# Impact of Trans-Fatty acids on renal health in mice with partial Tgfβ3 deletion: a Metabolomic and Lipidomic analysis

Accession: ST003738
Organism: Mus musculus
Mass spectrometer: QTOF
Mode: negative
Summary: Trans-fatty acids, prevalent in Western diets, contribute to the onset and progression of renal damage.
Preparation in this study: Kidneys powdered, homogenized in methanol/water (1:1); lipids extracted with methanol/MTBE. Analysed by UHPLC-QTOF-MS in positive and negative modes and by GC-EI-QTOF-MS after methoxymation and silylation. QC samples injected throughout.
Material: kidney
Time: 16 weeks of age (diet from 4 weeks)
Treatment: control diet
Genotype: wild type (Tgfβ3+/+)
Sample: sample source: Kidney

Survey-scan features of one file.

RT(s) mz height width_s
1728 293.880 1.0e3 22
1729 166.922 1.3e3 206
1729 742.954 1.1e3 34
1730 116.928 1.4e3 53
1730 404.862 1.2e3 14
1730 888.938 1.1e3 353
1730 688.762 1.1e3 72
1731 303.883 1.3e3 290
1731 239.947 1.2e3 72
1731 308.907 1.1e3 14
1732 150.962 1.8e3 405
1732 181.926 1.5e3 250
1732 398.881 1.2e3 14
1732 276.898 1.2e3 49
1733 57.961 1.5e3 50
1733 534.019 1.0e3 84
1733 306.860 1.0e3 36
1734 337.872 1.2e3 48
1735 392.884 1.3e3 95
1735 342.846 1.2e3 10
1735 556.814 1.1e3 62
1735 552.796 1.0e3 79
1736 178.977 1.6e3 152
1736 392.880 1.2e3 9
1736 154.990 1.2e3 5
1736 233.930 1.0e3 23
1737 162.933 1.3e3 50
1737 204.891 1.2e3 244
1737 178.991 1.2e3 15
1737 157.931 1.1e3 46
1737 257.921 1.0e3 16
1738 184.921 1.1e3 23
1739 341.109 1.4e3 944
1739 352.924 1.0e3 32
1740 480.815 1.2e3 175
1740 452.848 1.1e3 33
1740 266.151 1.0e3 36
1740 270.975 1.0e3 12
1740 216.872 9.9e2 37
1740 624.793 9.8e2 22
